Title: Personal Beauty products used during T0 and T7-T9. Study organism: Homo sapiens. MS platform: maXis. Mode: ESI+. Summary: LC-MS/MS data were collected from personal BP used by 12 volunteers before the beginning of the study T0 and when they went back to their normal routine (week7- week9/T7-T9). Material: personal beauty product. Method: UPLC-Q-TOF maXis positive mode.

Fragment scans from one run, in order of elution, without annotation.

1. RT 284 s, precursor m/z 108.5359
77.9991;999
105.0172;895
97.0359;790
98.0112;651
86.9991;534
90.1007;430
98.9330;209

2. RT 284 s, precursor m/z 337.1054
337.1032;999
285.0422;448
315.2095;317
80.9428;311
93.0724;306
316.1880;295
128.0689;279
326.9574;273
322.3152;268
259.9504;262
272.8705;240
269.0842;229
278.8966;229
281.2155;115

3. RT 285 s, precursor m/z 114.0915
114.0916;999
96.0787;162

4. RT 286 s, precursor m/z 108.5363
99.9499;999
87.0039;960
78.0026;934
86.0043;921
96.0085;908
88.0219;895
99.0199;753
87.0491;298

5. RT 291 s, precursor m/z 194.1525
138.1312;999
135.1012;816
82.0645;767
177.0566;731
142.0631;719
151.1122;707
84.0776;658
160.9901;658
112.9924;621
133.1007;597
112.9755;585
83.0707;573
150.0754;536
140.9965;524

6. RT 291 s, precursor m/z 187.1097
187.1116;999
180.0771;239
144.0414;232
155.0601;219
153.0122;208
131.0468;194
175.1046;194
123.0172;163
162.9941;142
181.1298;142

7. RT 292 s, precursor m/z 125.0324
125.0296;999
97.9900;790

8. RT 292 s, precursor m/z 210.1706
100.0991;999
195.1238;384
124.0469;367
149.0616;350
151.0365;339
101.1021;310
190.9146;305
87.0381;288
93.0667;288
197.0697;277
138.1313;271
137.0050;248
150.0559;231
185.9832;226

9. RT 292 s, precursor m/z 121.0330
88.0218;999
79.0157;853
97.0261;682
84.9603;670
102.0076;658
100.9362;451
102.0377;195

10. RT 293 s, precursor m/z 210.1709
100.0986;999
197.1198;606
151.0388;589
125.0607;580
200.0783;487
133.9644;444
174.0511;444
138.1288;427
123.1141;359
151.1073;350
175.0965;265

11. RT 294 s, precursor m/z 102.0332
88.0219;999
97.0287;671
79.1038;185
84.9595;164
79.0261;53

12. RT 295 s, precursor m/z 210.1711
100.0970;999
144.0723;513
97.9919;460
133.9712;406
149.1318;380
113.0346;360
191.1837;346
150.0655;326
121.0975;293
149.0590;286
109.0980;273
155.9772;253
187.9892;180
167.9499;133

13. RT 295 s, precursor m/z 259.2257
201.1877;999
242.9950;562
141.9682;445
183.1690;428
219.1943;420
200.1120;378
179.1125;369
225.1564;218
238.0282;193
223.2816;160

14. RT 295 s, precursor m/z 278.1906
157.0475;999
278.1884;569
237.0569;349
251.0844;295
117.0711;290
218.1091;290
157.0890;274
218.9562;274
158.0498;269
201.9752;263
254.0511;258
224.0034;252
249.0410;252
257.1436;252

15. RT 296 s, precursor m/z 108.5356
77.9979;999
98.0175;683
96.0065;673
86.9990;612
90.9461;510

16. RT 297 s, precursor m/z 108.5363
95.0079;999
87.0045;936
96.0065;856

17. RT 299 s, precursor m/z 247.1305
247.1271;999
148.0800;288
189.9898;265
173.1186;260
227.0277;256
129.0945;246
206.0099;246
135.0457;237
162.0056;232
245.1100;223
231.1530;195
168.9716;186
203.0729;153
215.0932;51

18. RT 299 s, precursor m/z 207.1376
125.9888;999
207.1343;963
133.1029;490
178.9795;482
79.0508;410
171.0037;392
185.9884;392
140.9515;375
163.1513;366
178.0180;303
163.0219;143

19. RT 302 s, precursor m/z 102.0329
88.0226;999
79.0173;534
84.9584;225
97.0310;216
91.0258;204
100.0314;194
92.0453;37

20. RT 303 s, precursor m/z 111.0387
87.0051;999
99.0135;538
97.0333;349
88.0211;267
102.0317;263
100.0374;248
80.0189;228
106.0342;205
91.9995;132
99.8585;58

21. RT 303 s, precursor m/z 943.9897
943.9888;999
524.8151;322
896.9890;322
129.0517;312
635.7477;283
438.8675;273
576.9146;273
202.1703;263
416.0577;263
319.9247;249
301.1148;244
574.6154;244
395.0372;239
208.0438;234

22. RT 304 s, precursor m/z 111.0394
99.0126;999
87.0032;394
97.0291;223
108.0023;205
111.0398;192
96.0085;189
100.0334;174

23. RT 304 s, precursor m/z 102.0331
88.0212;999
84.9595;831
97.0290;504

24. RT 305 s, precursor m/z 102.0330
79.0173;999
88.0228;977
97.0289;640
100.0294;365
84.9621;253
85.9140;157
89.0282;157

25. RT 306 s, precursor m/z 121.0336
97.0305;999
84.9639;870
111.0397;784
100.0274;269
88.0200;161

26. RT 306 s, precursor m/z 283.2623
85.1009;999
215.1049;500
105.0334;434
216.9165;413
146.0381;391
265.2431;384
145.1026;369
185.1462;355
99.1129;348
195.1791;340
271.1227;319
242.1714;275
239.9952;253
266.2510;246

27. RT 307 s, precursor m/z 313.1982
313.1990;999
149.0626;137
85.1033;89
254.1431;76
133.8217;75
172.0922;69
162.8544;67
169.1242;67
236.1030;65
113.1319;62
183.2092;57
196.0356;57
83.1160;53
277.1826;52

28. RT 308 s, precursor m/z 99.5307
88.0211;999
98.0195;666
97.0300;511

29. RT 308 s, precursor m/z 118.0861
118.0877;999
100.9981;172
99.9499;164
74.9447;129
100.0095;40

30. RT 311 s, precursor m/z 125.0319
111.0335;999
114.0303;986
125.0318;697

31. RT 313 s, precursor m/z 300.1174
189.1266;999
245.1007;999
258.2511;966
154.0861;950
160.0531;868
277.9477;819
215.0496;720
109.0648;688
197.2035;671
275.2597;622
279.1388;606
199.1626;98

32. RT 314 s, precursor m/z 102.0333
88.0222;999
79.0154;325
97.0274;298
82.0212;294

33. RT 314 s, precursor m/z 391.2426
221.1143;999
156.0988;349
157.0890;317
154.1329;270
160.9900;270
200.9650;270
223.8041;239
93.0666;224
341.2332;219
233.1885;213
154.0910;208
222.1179;208
307.1888;208
349.3193;208

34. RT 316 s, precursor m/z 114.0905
114.0908;999
97.0653;141

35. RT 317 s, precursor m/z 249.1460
249.1492;999
171.1052;654
198.9691;601
170.0562;592
80.9463;460
204.0771;327
192.1002;292
227.0307;230
208.1154;212
230.9989;133

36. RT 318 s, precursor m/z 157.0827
157.0829;999
147.0537;162
134.0633;148
76.9736;140
114.9662;114
91.0448;106
115.9981;102
108.1098;99
141.9706;73
97.9899;58

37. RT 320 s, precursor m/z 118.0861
118.0854;999
94.0589;63

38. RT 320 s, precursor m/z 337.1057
337.1079;999
241.0992;258
329.1321;240
179.0887;228
319.1358;213
219.0534;210
157.9799;202
258.8649;195
335.2228;195
305.1228;191
335.1682;187
269.1102;183
275.2301;180
241.0745;176

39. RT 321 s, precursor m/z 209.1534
149.1323;999
135.1170;784
209.1556;532
177.1281;438
93.0701;418
153.0900;276
107.0859;261
139.0745;198
75.0425;167
121.1008;164
91.0551;153
150.1368;152
178.1292;145
160.1221;125

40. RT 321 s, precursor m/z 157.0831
157.0833;999
99.0378;236
138.0495;135

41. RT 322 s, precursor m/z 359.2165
255.1425;999
264.1461;147
227.1295;146
218.1230;120
359.2166;90
256.1454;89
246.1356;75
190.1113;57
246.1742;48
181.1030;36
172.1015;35
248.1340;35
255.0854;34
257.1422;32

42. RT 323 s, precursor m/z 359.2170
255.1437;999
227.1304;212
264.1479;128
246.1394;107
359.2157;104
256.1455;92
190.1088;87
218.1227;82
233.0823;54
209.1194;45
199.1180;42
301.1345;40
257.1408;32
267.1535;29

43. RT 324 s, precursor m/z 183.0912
160.0772;999
156.1339;735
144.0630;610
175.9554;485
142.0647;470
169.0821;463
119.9889;455
175.0757;441
159.9678;433
163.1085;426
151.1099;382
179.0383;360
97.9684;345
112.0730;338

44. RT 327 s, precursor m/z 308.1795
249.1446;999
238.0766;535
251.0755;380
167.0111;315
80.9474;303
222.0681;291
246.9783;291
267.0891;274
82.9476;268
164.1104;256
287.1543;256
248.9788;238
289.2501;238
275.0788;220

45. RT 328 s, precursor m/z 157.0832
157.0832;999
102.9151;296
97.9919;243
139.0721;160

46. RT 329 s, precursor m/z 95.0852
95.0847;999
90.0422;373

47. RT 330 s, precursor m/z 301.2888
202.1376;999
159.1185;647
174.1409;544
231.2105;512
220.1434;442
207.1759;429
219.1395;410
219.2123;403
105.0681;397
238.8664;397
150.0607;391
241.1146;391
146.0742;378
283.1610;378

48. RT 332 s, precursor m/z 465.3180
249.1550;999
342.8991;601
228.0415;592
454.1242;592
239.1615;537
275.1477;527
337.6843;527
240.1638;509
255.1425;500
331.2238;500
226.0763;462
256.9175;435
164.9211;426
422.0442;426

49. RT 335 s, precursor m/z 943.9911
489.2501;999
766.8512;999
248.8998;870
362.9182;838
737.4112;806
535.8801;774
168.0349;741
438.9962;741
579.8879;741
157.0815;725
491.0238;725
432.7581;709
458.8937;709
749.3521;709

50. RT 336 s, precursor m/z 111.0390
87.0009;999
97.0255;956
102.0337;700
78.0097;623
88.0219;435
99.0122;410
92.0358;205
99.8589;137
88.8801;102

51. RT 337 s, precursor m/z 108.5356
98.5109;999
97.5163;424
90.9481;135

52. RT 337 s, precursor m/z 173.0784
159.1163;999
159.1515;303
133.1006;293
149.9462;278
121.1041;273
92.0243;259
131.0012;244
133.9299;244
167.9551;219
155.1467;209
152.8204;89

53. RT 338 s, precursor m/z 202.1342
174.1379;999
160.1185;366
159.1203;341
171.0637;262
190.0448;254
202.1360;225
176.1425;216
147.1190;212
182.0755;212
181.0950;204
171.0091;179
187.1114;179
145.0668;175
149.0154;175

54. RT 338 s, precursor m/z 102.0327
88.0226;999
97.0261;328
97.0908;323
79.0160;317
81.0161;307
99.8943;104

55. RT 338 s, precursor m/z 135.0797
135.0780;999
104.5268;330
106.0834;220

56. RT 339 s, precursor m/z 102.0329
79.0162;999
88.0226;965
97.0276;653
100.0324;306
82.0231;286
84.9613;182
76.0052;81

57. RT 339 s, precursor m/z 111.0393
99.0133;999
88.0229;739
79.0155;645
89.0395;572
98.9824;572
96.0095;562
87.0074;541
106.0342;510

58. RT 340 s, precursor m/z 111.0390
87.0023;999
79.0173;855
109.0192;538
88.0227;530
97.0261;515
100.0325;492
111.0405;492
80.0065;379
96.0086;356
99.0132;356
108.0190;333
98.9014;235
109.1272;76

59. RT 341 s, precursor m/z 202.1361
174.1376;999
159.1163;819
185.1509;360
130.1380;338
157.0468;306
182.0728;292
187.1185;292
167.1415;283
113.9624;279
160.1211;266
112.0793;252
101.9514;234
172.0898;234
186.0965;225

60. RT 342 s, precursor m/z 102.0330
88.0223;999
79.0168;607
100.0335;364
97.0262;355
84.9549;271

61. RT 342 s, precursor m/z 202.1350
167.1436;999
185.1521;999
159.1158;797
186.1551;481
187.1180;399
123.1187;362
143.1053;352
202.1324;352
117.0906;342
149.0495;331
170.1109;331
107.0850;310
150.1364;290
156.0519;290

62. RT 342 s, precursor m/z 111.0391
108.0210;999
87.0029;931
97.0281;914
83.0852;880
99.0260;880
88.0183;863
99.0121;779
91.0525;745

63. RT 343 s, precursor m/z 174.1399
159.1191;999
167.0367;454
79.0191;422
139.0652;422
125.0320;415
109.1002;324
89.0583;311
157.9975;292
171.0300;279
157.0195;253
106.9904;188

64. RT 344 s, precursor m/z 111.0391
99.0138;999
106.0138;777
96.0203;691
88.0202;592
100.0315;555
97.0262;148

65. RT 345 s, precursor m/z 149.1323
149.1346;999
114.0431;266
94.0744;216
121.0998;212
117.0476;208
115.0196;193
107.0852;185
90.8988;147
132.0021;135

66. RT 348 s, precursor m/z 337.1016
337.1043;999
249.0597;287
277.2056;278
275.1506;255
241.0711;233
292.2188;224
221.0762;220
296.1742;220
207.0727;202
261.0507;197
170.1235;193
290.9627;193
237.0598;188
313.0421;152

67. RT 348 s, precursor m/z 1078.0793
157.0837;999
528.0530;310
159.1939;292
342.8030;287
728.7880;274
865.3815;251
225.1324;242
158.0835;224
669.0649;224
437.1736;210
951.1600;210
345.9684;205
324.1591;201
345.1295;192

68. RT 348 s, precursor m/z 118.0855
118.0860;999
84.5210;173

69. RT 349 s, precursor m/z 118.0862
118.0858;999
105.5189;302

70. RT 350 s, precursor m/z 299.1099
299.1068;999
140.0066;231
198.0838;192
275.2563;185
121.0668;179
237.9515;179
125.0940;172
90.9746;166
248.8967;153
275.1540;146
147.1139;137
274.9134;133
240.9601;124
239.1674;117

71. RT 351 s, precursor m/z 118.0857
118.0866;999
100.0215;284

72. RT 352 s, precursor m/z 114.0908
114.0910;999
97.0065;190

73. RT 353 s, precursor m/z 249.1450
249.1457;999
207.1816;232
168.9226;178
232.0789;175
208.1355;162
207.1350;150
207.2331;146
133.9667;137
115.0771;127
116.9808;127
147.0609;127
233.0460;89
227.0308;73
81.0716;48

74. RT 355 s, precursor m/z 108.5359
98.5128;999
89.5053;221
75.9480;209
104.3683;148
100.2443;124
99.0101;64

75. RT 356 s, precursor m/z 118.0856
118.0880;999

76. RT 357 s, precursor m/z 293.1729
157.0506;999
293.1750;602
203.0915;569
280.0699;410
133.0457;390
154.0221;384
277.1398;377
236.1703;370
113.0601;318
277.1928;311
221.1121;298
226.9590;298
273.8336;238
275.2566;232

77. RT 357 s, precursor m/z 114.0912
114.0899;999
94.0397;261

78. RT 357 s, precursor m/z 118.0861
118.0851;999
90.0573;171

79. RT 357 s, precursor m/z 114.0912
114.0911;999
113.9624;185
114.0664;132
114.1152;38

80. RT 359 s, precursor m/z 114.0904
114.0931;999
87.7070;256
95.0583;248
96.0767;235

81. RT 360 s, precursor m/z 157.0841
157.0838;999
138.1360;246
128.1027;222
131.1174;53

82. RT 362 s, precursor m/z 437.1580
437.1517;999
277.8521;568
145.0862;371
166.0901;366
424.1220;317
333.0430;311
331.2133;300
379.0733;300
270.0343;284
395.1049;273
321.1425;268
326.2752;268
419.1863;257
339.2099;246

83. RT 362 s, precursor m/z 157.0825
157.0833;999
127.0743;224
153.5705;197
137.9726;174
79.5892;147
155.5409;40

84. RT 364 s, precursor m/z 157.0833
157.0821;999
133.0594;282
142.0607;208

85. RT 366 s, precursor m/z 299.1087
299.1065;999
238.2308;618
236.0572;576
281.9826;525
194.9848;517
151.0951;508
275.1542;491
257.2444;483
239.2337;474
97.0986;440
140.0655;432
179.0435;398
257.1480;381
297.2292;381

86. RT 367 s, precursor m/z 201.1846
157.0517;999
183.1554;999
185.1572;965
158.9634;949
179.0036;949
128.9478;932
76.0728;765
95.0816;549

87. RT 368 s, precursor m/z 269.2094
269.2115;999
251.0090;271
239.0078;210
163.1134;189
159.0737;185
186.9224;185
227.0338;185
153.1302;177
157.0866;173
199.1262;169
186.1350;148
250.9492;148
246.9405;103
117.0884;95

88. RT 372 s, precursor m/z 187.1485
187.1483;999
91.0524;382
145.0452;330
151.9736;291
127.0965;287
170.9830;239
118.0519;213
116.9701;191
126.9912;174
141.9849;161
118.0778;156

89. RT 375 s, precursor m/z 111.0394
96.0104;999
97.0261;895
87.0053;804
99.0100;779
100.0274;714

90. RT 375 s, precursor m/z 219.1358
219.1393;999
83.0096;445
177.0090;315
154.0393;273
200.8947;239
207.0815;227
174.0066;210
176.9772;193
203.1807;193
101.0201;168
212.9935;151
202.8521;84

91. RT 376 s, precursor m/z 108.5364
98.5116;999
97.5124;465
87.0046;410
89.5062;315
97.6380;99
99.1565;51
